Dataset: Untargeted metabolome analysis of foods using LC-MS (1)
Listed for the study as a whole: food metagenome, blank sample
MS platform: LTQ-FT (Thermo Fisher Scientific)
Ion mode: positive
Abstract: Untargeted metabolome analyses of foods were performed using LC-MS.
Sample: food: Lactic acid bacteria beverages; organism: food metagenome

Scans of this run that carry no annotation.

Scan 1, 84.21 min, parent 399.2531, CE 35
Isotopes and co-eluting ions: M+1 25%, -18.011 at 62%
255.231 15
269.117 21
277.216 9
283.196 25
297.167 21
311.229 27
337.221 7
339.200 9
363.394 7
381.384 100

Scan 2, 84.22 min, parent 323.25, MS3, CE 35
169.007 26
182.951 32
197.059 24
205.215 14
245.253 33
247.176 29
266.974 11
287.275 29
295.202 17
305.422 100

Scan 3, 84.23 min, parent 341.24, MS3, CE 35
121.128 11
159.212 9
191.285 10
201.044 15
205.408 11
233.427 13
247.178 39
273.201 20
284.617 12
323.343 100

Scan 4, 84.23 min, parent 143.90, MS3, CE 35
51.109 1
97.084 1
97.823 3
109.064 3
115.976 1
126.045 100

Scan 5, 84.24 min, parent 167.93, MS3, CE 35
80.072 7
98.014 20
98.818 3
108.061 9
109.928 59
122.234 3
125.992 100
138.014 23
140.058 7
150.057 67

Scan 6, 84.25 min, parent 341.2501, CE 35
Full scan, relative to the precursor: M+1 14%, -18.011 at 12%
107.047 2
121.088 2
146.963 2
149.158 3
217.156 5
231.204 3
245.193 2
247.307 7
305.278 2
323.266 100

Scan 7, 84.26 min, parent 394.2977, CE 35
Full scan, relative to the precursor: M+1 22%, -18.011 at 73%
167.105 6
284.843 3
341.212 100
359.002 6
376.457 38

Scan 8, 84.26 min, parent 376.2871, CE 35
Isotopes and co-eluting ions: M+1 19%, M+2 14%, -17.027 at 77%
179.063 7
268.158 8
286.211 10
294.941 6
327.113 19
340.744 37
341.374 100
345.051 12
358.255 33
359.182 24

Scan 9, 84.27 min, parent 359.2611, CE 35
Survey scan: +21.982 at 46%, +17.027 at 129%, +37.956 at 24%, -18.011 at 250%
124.934 2
189.004 2
233.150 2
246.875 5
251.312 22
265.312 7
286.016 2
315.333 5
323.258 6
341.266 100

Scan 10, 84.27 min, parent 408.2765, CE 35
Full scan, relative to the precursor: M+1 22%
261.225 24
265.084 18
271.288 19
285.091 18
297.276 33
323.267 23
341.374 100
357.347 40
372.982 15
390.473 89

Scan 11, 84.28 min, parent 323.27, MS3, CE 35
167.063 11
182.971 25
197.124 8
211.002 16
245.396 20
247.292 18
267.257 12
287.145 13
295.356 14
305.328 100

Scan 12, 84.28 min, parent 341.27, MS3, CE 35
150.835 9
159.119 24
161.285 7
172.952 20
196.946 7
215.000 10
241.144 15
251.186 59
312.721 7
323.365 100
